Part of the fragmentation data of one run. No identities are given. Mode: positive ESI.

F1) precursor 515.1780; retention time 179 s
strong (>30%): 160.045 176.073 217.066 220.043 335.110 336.115 338.121 479.147
medium (5-30%): 114.037 172.045 192.046 194.081 200.038 218.067 320.113 337.108 355.099 366.078 436.190 480.147 497.155 498.111

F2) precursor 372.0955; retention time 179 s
strong (>30%): 128.051 136.079 160.050 165.102 174.064 177.104 192.033 210.041 224.034 291.068 309.131 331.117 365.087
medium (5-30%): 162.042 195.028 213.055 233.030 234.188 262.088 310.148 347.076 363.080

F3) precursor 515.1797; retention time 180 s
strong (>30%): 194.081 317.098 335.104 497.155 515.179
medium (5-30%): 160.046 161.046 176.078 185.070 217.064 219.057 221.036 256.103 309.127 311.132 320.104 333.110 338.080 353.114 366.074 482.142 499.152

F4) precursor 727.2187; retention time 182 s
strong (>30%): 253.135 331.108 375.101
medium (5-30%): 254.137 257.097 264.126 309.131 332.112 353.121 353.316 354.126 376.103 377.094 420.904 699.179
weak (<5%): 160.040 192.031 263.119 273.049 274.055 467.192 608.277

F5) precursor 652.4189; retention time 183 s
strong (>30%): 160.041 353.114
medium (5-30%): 177.108 183.948 254.138 258.069 267.156 274.084 289.097 309.121 309.695 310.129 319.145 363.003 375.109 384.070 399.046 427.253 635.394 638.397
weak (<5%): 636.378

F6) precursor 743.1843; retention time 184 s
strong (>30%): 176.075 273.054 291.068 291.121 310.124 353.123 422.139 429.015 432.101 462.173 540.152 581.176 655.167 693.113 700.186
medium (5-30%): 220.044 222.067 347.081 408.151 582.185 677.273 740.175

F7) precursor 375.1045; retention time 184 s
strong (>30%): 253.132 331.108
medium (5-30%): 177.104 210.040 332.114 333.103
weak (<5%): 95.088 128.057 130.048 158.096 174.059 184.974 194.063 216.063 231.149 254.135 257.078 277.037 287.120 292.069 309.130 368.090

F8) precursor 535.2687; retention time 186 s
strong (>30%): 309.124 353.115
medium (5-30%): 128.057 160.043 161.049 174.055 263.122 310.129 354.123
weak (<5%): 129.056 175.068 177.100 194.073 217.069 227.065 230.142 265.111 289.014 335.116 353.072 455.163 468.853

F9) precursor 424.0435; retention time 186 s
strong (>30%): 284.060
medium (5-30%): 116.095 139.966 177.099 186.084 196.993 198.994 229.128 232.037 241.049 243.028 254.050 256.061 289.045 291.067 302.083 309.123 353.116 363.026 363.050 365.050 392.046

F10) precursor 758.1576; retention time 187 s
strong (>30%): 192.009 230.143 231.150 237.990 284.067 307.031 309.127 353.123 383.059 514.211 592.179 637.159 671.175 673.167
medium (5-30%): 276.003 291.019 306.045 309.042 478.142 515.209 566.058 714.158

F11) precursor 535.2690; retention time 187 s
strong (>30%): 160.043 174.060 309.131 353.115 354.115
medium (5-30%): 84.082 128.060 161.049 175.062 177.104 194.075 217.066 256.075 263.111 296.119 326.045 337.105 353.169 355.112 405.074 414.117 491.962

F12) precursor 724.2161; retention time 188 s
strong (>30%): 253.130 331.107 353.116 375.096
medium (5-30%): 145.062 160.044 174.059 187.082 273.055 291.062 309.138 313.168 333.118 335.110 354.119 356.125 376.103 507.149 523.790 622.030 693.966 699.165

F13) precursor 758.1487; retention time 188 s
strong (>30%): 230.147 231.150 284.056 291.022 292.091 309.125 310.131 310.859 344.193 353.112 514.212 523.089 590.317 592.182 597.159 636.179 645.971 670.182 671.155 710.193 745.884 747.768

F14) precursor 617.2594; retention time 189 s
strong (>30%): 309.128
medium (5-30%): 114.039 128.054 174.060 175.067 287.025 289.068 310.134 311.118 329.966 331.090 331.950 377.092 391.967 396.021 418.275 475.279 497.962 507.928 560.970 578.052 609.753

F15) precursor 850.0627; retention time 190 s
strong (>30%): 808.004
medium (5-30%): 120.079 207.106 225.107 246.926 263.128 318.921 319.941 334.147 350.842 378.931 379.953 493.892 495.056 563.967 617.861 675.973 691.320 749.070 751.986 763.906 809.003

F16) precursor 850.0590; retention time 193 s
strong (>30%): 807.994 808.999 850.066
medium (5-30%): 141.105 213.946 235.967 245.083 277.968 328.944 390.775 420.003 504.788 531.007 540.820 666.350 675.937 710.396 717.887 732.872 807.237 809.990 810.069

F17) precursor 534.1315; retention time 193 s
strong (>30%): 261.023 488.115 489.130
medium (5-30%): 170.102 174.070 181.082 228.067 279.090 286.095 303.099 361.113 388.125 395.072 407.138 408.163 409.159 454.168 454.189 490.113 508.809 517.076 532.220

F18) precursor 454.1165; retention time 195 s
strong (>30%): 97.039 114.038 159.100 160.043 183.084 184.079 204.039 217.059 231.153 239.109 259.065 274.094 274.127 285.064 295.125 303.121 309.114 309.136 332.952
medium (5-30%): 310.118 366.074 452.222

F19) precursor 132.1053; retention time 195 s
strong (>30%): 86.098 132.104
medium (5-30%): 87.096 108.961 113.964
weak (<5%): 127.106

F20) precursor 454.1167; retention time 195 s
strong (>30%): 454.111
medium (5-30%): 120.014 125.970 151.985 152.987 171.082 172.938 176.077 202.053 212.112 219.058 220.059 240.121 244.839 263.096 319.028 333.092 353.117 419.065 424.292 435.189 451.907

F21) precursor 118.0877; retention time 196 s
strong (>30%): 118.086
medium (5-30%): 116.975

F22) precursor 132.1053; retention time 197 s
strong (>30%): 86.100 132.102
medium (5-30%): 86.086 87.098 113.973 115.960 116.976 120.018
weak (<5%): 115.916

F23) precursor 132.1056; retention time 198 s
strong (>30%): 86.098 132.103
medium (5-30%): 85.087 86.118 87.098 89.003 101.013 111.026 114.959 116.979 123.055
weak (<5%): 113.967

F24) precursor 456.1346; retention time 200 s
strong (>30%): 160.042 297.092
medium (5-30%): 115.042 120.091 122.024 161.973 190.076 202.085 217.066 220.049 221.048 271.029 275.879 278.101 278.821 297.053 299.092 335.114 341.074 399.033 420.890 454.096

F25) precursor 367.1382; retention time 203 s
strong (>30%): 130.086 142.064 174.060 323.142 367.137
medium (5-30%): 100.037 128.105 160.041 164.053 175.053 177.110 205.098 207.155 213.175 224.013 232.057 277.136 338.967 349.191 351.126 351.178 351.224

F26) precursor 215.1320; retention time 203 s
strong (>30%): 97.069 123.083 172.982 190.960 215.134
medium (5-30%): 98.072 99.052 124.084 151.937 154.073 168.108 172.947 181.124 182.045 195.962 197.039 197.099 208.964

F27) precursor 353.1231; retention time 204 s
strong (>30%): 160.042 309.129
medium (5-30%): 79.060 136.077 139.094 155.090 174.059 193.246 194.947 197.059 218.049 220.050 234.112 239.119 245.096 261.026 263.120 273.086 274.107 310.129 330.814 335.108

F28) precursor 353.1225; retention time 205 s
strong (>30%): 160.042 309.128
medium (5-30%): 100.040 128.055 136.070 164.039 174.061 177.113 193.139 194.079 217.059 220.043 226.084 232.881 237.995 260.983 261.023 264.119 273.084 310.137 311.118 313.810

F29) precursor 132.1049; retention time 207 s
strong (>30%): 132.102
medium (5-30%): 83.033 86.097 87.103 97.034 100.016 109.015 112.019 113.966 114.963

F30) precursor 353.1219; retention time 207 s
strong (>30%): 136.080 142.965 160.006 160.043 160.079 174.060 194.080 197.057 261.023 273.086 309.127
medium (5-30%): 128.060 129.056 181.060 228.126 232.296 235.101 238.035 274.098 274.144 341.216 351.179

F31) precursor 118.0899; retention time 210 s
strong (>30%): 118.092
medium (5-30%): 113.025

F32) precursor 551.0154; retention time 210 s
strong (>30%): 115.962 268.913 377.063 396.043 448.901 483.497 532.024 537.005
medium (5-30%): 247.939 355.075 433.823 451.933 509.974 522.421 524.630 528.098 531.001 531.126 533.968 537.324 537.978 548.041

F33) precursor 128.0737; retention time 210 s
strong (>30%): 128.073
medium (5-30%): 110.098

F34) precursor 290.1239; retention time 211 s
strong (>30%): 197.060
medium (5-30%): 145.050 188.051 189.964 192.906 198.057 207.849 226.075 243.166 248.071 253.061 253.891 255.172 256.089 256.217 268.885 272.112 288.246
weak (<5%): 198.154 255.075 259.082 273.143

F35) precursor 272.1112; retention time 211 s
strong (>30%): 128.953 141.998 207.965 225.882 243.090 255.086 256.085 264.008 270.088
medium (5-30%): 226.075 230.097 242.067 269.083 270.168

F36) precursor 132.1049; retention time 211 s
strong (>30%): 86.098 87.095 111.019 113.967 132.103
medium (5-30%): 97.013 113.063 115.967 116.970 119.967

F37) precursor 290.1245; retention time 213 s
strong (>30%): 165.886 197.064
medium (5-30%): 146.960 197.139 227.080 242.932 243.109 245.112 252.812 254.859 255.080 265.084 268.799 287.064 288.070 288.220

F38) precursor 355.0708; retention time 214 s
strong (>30%): 355.067
medium (5-30%): 128.051 160.044 161.052 175.065 182.067 197.054 203.094 231.071 233.078 242.077 245.106 255.083 257.098 261.015 262.028 271.091 273.101 274.100 275.882 309.143 353.061

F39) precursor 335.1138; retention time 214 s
strong (>30%): 160.041 163.958 174.957 213.893 234.099 268.940 289.091 307.117 325.204 329.859 333.134 333.266
medium (5-30%): 178.153 289.883 321.060

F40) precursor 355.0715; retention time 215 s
strong (>30%): 261.020 273.091
medium (5-30%): 128.057 160.038 162.091 169.069 174.062 175.060 177.071 197.057 198.054 224.999 227.087 243.077 257.086 262.029 263.016 274.107 276.063 309.131 310.132 311.120

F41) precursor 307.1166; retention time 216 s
strong (>30%): 91.058 172.042 187.088 189.066 307.113
medium (5-30%): 98.009 111.088 114.031 114.046 126.039 128.059 137.073 190.070 191.136 215.117 236.033 261.106 263.123 263.721 265.179 283.072 289.102

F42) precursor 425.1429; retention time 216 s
strong (>30%): 160.044 217.063 336.116
medium (5-30%): 116.071 148.059 175.941 219.068 220.040 256.076 266.091 266.110 284.860 290.062 292.072 300.073 325.178 335.113 337.115 363.054 378.102 398.153 406.854

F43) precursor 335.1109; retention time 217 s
strong (>30%): 115.967 148.061 159.096 160.044 174.053 176.068 190.080 201.115 220.044 317.083
medium (5-30%): 160.023 203.085 213.963 221.040 221.074 248.901 277.102 293.834 301.189 301.940 317.268 319.145

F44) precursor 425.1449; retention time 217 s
strong (>30%): 160.043
medium (5-30%): 114.037 161.048 176.069 203.080 217.062 220.044 266.104 290.068 335.108 336.104
weak (<5%): 91.055 148.047 148.072 162.042 163.047 172.045 190.020 201.988 248.088 317.108 334.133

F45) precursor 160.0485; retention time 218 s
strong (>30%): 114.036
medium (5-30%): 105.070 115.969 117.977 131.972 137.965 142.964 143.065 143.960 146.957 148.959
weak (<5%): 153.952

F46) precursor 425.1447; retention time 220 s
strong (>30%): 160.043
medium (5-30%): 114.038 148.060 161.047 176.073 217.065 220.041 266.101 335.103 336.100
weak (<5%): 91.055 162.045 200.044 203.078 221.042 248.100 267.106 282.862 283.117 290.065 304.098 317.095

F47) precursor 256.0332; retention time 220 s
strong (>30%): 100.954 118.971 139.076 148.957 151.116 157.994 174.021 175.013 176.983 177.126 180.014 201.890 203.038 206.020 217.107 233.938 234.019 236.926 236.950 243.012 245.113 254.074

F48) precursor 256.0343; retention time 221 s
strong (>30%): 98.027 117.963 128.954 146.939 148.964 175.017 176.001 181.067 197.000 197.051 203.899 213.925 215.881 215.918 225.909 226.081 233.939 234.009 236.019 236.939 237.146 244.086

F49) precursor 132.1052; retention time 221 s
strong (>30%): 111.021 132.103
medium (5-30%): 86.096 86.116 113.090 113.963
weak (<5%): 101.057

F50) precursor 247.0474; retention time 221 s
strong (>30%): 81.037 127.954 167.998 169.116 174.018 181.071 186.011 187.158 197.063 198.097 202.079 205.774 206.028 215.020 216.021 223.116 224.028 225.043 226.070 233.021 245.041 245.094

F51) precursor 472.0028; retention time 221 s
strong (>30%): 154.003 181.067 194.075 195.114 227.091 250.973 261.020 300.011 305.003 316.015 324.002 329.020 332.018 341.957 355.050 356.061 357.087 365.073 411.005 429.038 445.018 447.038

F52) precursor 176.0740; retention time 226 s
strong (>30%): 176.074
medium (5-30%): 98.027 128.953 146.972 158.965
weak (<5%): 91.054 117.943 121.100 126.960 129.950 135.952 148.076 153.960

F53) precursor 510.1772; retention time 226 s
strong (>30%): 176.074
medium (5-30%): 114.028 160.043 169.063 173.079 176.100 177.077 245.097 259.971 261.024 271.988 275.046 301.072 305.122 309.006 320.091 335.074 343.030 355.073 369.222 421.811 489.987

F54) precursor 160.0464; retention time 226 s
strong (>30%): 114.042 160.044
medium (5-30%): 128.951
weak (<5%): 132.099 146.955

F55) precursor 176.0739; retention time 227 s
strong (>30%): 128.953 146.964 153.956 158.966
medium (5-30%): 115.943 116.925 117.930 139.014 139.109 156.966 158.930

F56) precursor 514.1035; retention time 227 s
strong (>30%): 261.033 355.061
medium (5-30%): 160.038 175.064 202.104 216.089 245.089 255.077 261.006 273.092 304.036 307.012 352.019 356.056 372.050 376.997 385.962 429.033 433.991 437.982 447.955 493.087

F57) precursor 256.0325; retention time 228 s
strong (>30%): 113.965 175.009 181.066 213.034 226.076 237.024 243.019 244.086 245.019
medium (5-30%): 99.080 153.132 182.963 184.023 191.035 197.873 205.023 209.123 216.082 224.020 234.026 246.018 254.044

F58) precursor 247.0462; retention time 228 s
strong (>30%): 115.077 119.919 124.086 155.939 158.993 175.039 181.070 207.012 223.987 224.023 226.079 231.083 233.032
medium (5-30%): 229.068 230.034

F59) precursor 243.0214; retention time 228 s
strong (>30%): 87.046 107.088 116.005 128.946 179.184 194.035 224.021 231.969 233.042 233.999 243.017
medium (5-30%): 131.975

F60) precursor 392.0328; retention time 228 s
strong (>30%): 243.082 245.096 261.022 273.089 274.099 355.065 383.032 392.030
medium (5-30%): 169.065 197.058 216.095 226.077 231.079 246.106 273.007 304.997 335.093 363.040 365.037 372.720 374.032 383.685

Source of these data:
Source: Homo sapiens
MS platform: maXis
Preparation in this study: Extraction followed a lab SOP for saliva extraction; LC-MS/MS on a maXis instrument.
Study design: Cultures of human cells and their media were analysed by LC-MS on a maXis instrument.
Sample: method: maXis; material: cell culture
Dataset: Human cell cultures
Tags: cell cultures, media
